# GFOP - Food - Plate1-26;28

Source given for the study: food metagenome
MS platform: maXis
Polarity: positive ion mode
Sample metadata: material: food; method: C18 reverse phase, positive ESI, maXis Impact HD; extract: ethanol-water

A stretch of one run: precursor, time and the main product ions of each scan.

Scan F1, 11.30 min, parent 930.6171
large (above 50% of base peak): 930.6163
small (below 10%): 337.1098 365.1407 417.2395 475.2879 533.3326 591.3748 649.4156 650.4226 707.4510 766.5184 882.5771 928.1349 928.6487

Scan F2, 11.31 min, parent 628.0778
large (above 50% of base peak): 365.1310 625.0330
medium (10-50%): 283.0962 380.2531 612.7369

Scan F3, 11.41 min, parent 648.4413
large (above 50% of base peak): 337.1052 648.4411
medium (10-50%): 338.1084
small (below 10%): 186.1256 264.2680 337.0482 339.1110 365.1387 380.2442 389.2544 409.2709 447.2935 467.3089 505.3320 621.4162

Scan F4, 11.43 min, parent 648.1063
large (above 50% of base peak): 337.1057 648.1060
small (below 10%): 264.2559 313.1956 337.0370 338.1087 380.2435 409.2561 409.7758 438.2903 447.2849 448.2979 467.3100 496.3273 505.3334 621.4189 645.5483 646.5383

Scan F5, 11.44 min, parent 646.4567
large (above 50% of base peak): 337.1055
medium (10-50%): 438.2874 447.2959 505.3355
small (below 10%): 117.0925 365.1326 389.2494 409.2808 409.7680 423.2646 467.3033 467.8064 496.3304 506.3377 563.3669 564.3781 621.4188 632.4253

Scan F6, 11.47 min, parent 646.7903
large (above 50% of base peak): 337.1055
medium (10-50%): 338.1082 438.2862
small (below 10%): 117.0928 175.1376 329.1387 337.0071 389.2499 409.2578 409.7722 447.2875 467.8158 475.2881 496.3323 496.8343 505.3411 525.3646 621.4201

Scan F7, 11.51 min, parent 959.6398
large (above 50% of base peak): 959.6414
small (below 10%): 157.1250 159.1346 186.1242 337.1104 417.2504 475.2922 533.3274 621.4141 649.4088 650.4064 707.4594 708.4645 765.4868 790.5397 823.5480 911.6247 957.1714

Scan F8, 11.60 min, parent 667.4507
large (above 50% of base peak): 667.4484
small (below 10%): 283.0966 409.7697 447.2874

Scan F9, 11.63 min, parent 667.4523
large (above 50% of base peak): 667.4507
small (below 10%): 117.0928 175.1326 313.2015 365.1423 533.3267 622.0269 651.4345 651.7709 652.1033

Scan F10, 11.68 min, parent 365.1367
large (above 50% of base peak): 365.1358
medium (10-50%): 243.0999
small (below 10%): 363.1879

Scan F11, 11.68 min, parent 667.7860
large (above 50% of base peak): 667.7856
small (below 10%): 313.2034 342.7256 389.2549 409.7731 438.2826 467.3145 475.2872 496.3347 505.3212 539.3482 554.3740 563.3778 621.4124 649.4116 651.7657 666.2858

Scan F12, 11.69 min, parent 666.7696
large (above 50% of base peak): 666.7703
medium (10-50%): 467.3104
small (below 10%): 313.2083 371.2364 380.2428 380.7495 389.2548 409.2670 438.2925 447.2969 475.2851 481.8120 496.3267 505.3365 510.3236 525.3506 591.3766 621.4206

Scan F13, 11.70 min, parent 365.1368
large (above 50% of base peak): 365.1363
medium (10-50%): 243.0980

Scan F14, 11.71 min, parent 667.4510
large (above 50% of base peak): 667.4509
small (below 10%): 313.2004 342.2266 389.2519 409.2712 409.7716 429.2945 438.2918 447.2952 496.3207 505.3387 554.3767 563.3747 621.4232 649.4202 651.4323 651.7667 665.5383

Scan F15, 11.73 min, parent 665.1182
large (above 50% of base peak): 117.0930 136.0600 389.2505 417.2522 447.2900 467.3084 496.3391 496.8337 505.3345 554.3651 621.4138 651.7662
medium (10-50%): 175.1348 313.2009 380.2513 394.2425 409.2724 663.4573

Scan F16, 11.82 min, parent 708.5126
large (above 50% of base peak): 495.2668 551.3292 607.3930 663.4536
medium (10-50%): 365.1356 496.2704 552.3325 608.3961 664.4583 665.4628
small (below 10%): 366.1373 439.2074 440.2088 497.2752 553.3411 609.3977 663.3837 706.1282

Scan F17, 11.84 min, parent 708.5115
large (above 50% of base peak): 495.2658 551.3300 607.3911 663.4526
medium (10-50%): 365.1369 366.1389 439.2038 496.2692 552.3307 608.3954 664.4576
small (below 10%): 440.2164 497.2772 609.4003 665.4753 705.4656 705.8071 708.5012

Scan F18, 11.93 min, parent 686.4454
large (above 50% of base peak): 686.4496
small (below 10%): 409.2617 438.2877 447.2978 467.3080 467.8099 475.2842 481.3086 510.3187 533.3298 591.3667 597.3960 649.4130 650.4166 671.1155 683.4349 684.4417

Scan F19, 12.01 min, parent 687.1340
large (above 50% of base peak): 687.1359
medium (10-50%): 685.4382
small (below 10%): 115.0773 117.0936 313.2023 337.1107 342.2145 371.2409 380.2509 389.2489 409.2682 438.2941 447.2962 496.3212 554.8707 559.5110 621.4215 679.4500

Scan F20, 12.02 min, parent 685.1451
large (above 50% of base peak): 351.2283 380.2424 389.2480 409.2640 467.3092 505.3319 615.5030 683.4366
medium (10-50%): 380.7422 447.2934 621.4152 679.4567

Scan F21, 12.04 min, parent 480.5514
large (above 50% of base peak): 480.5522
small (below 10%): 478.5405

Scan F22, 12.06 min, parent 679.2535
large (above 50% of base peak): 365.1359
medium (10-50%): 337.1036 338.1108 366.1380
small (below 10%): 339.1189 409.2700 467.3036 607.3881 663.4719 677.4062

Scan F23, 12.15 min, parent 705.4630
large (above 50% of base peak): 365.1360 705.4637
medium (10-50%): 366.1448 641.5093 690.7985
small (below 10%): 87.0448 475.2853 481.2997 551.3307 687.1337 690.1217 690.4662

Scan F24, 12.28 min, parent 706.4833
large (above 50% of base peak): 706.4807
medium (10-50%): 365.1368
small (below 10%): 337.1053 366.1376 423.2622 447.2906 551.3129 663.4618

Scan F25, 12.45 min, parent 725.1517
large (above 50% of base peak): 725.1467
medium (10-50%): 481.3068 685.4313 686.4442
small (below 10%): 466.5276 510.3212 706.1482 706.4823 707.4609 709.4787

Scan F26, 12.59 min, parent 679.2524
large (above 50% of base peak): 337.1052 365.1372
medium (10-50%): 366.1378
small (below 10%): 338.1116 677.4091 677.4854

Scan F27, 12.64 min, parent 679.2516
large (above 50% of base peak): 337.1077 365.1364
medium (10-50%): 366.1410
small (below 10%): 338.1067 677.3926

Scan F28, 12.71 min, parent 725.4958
large (above 50% of base peak): 725.4904
medium (10-50%): 685.4373 686.4427
small (below 10%): 117.0927 409.2661 467.3155

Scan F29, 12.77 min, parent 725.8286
large (above 50% of base peak): 725.8312
medium (10-50%): 685.4351 686.4365
small (below 10%): 438.2856 447.2991 496.3309
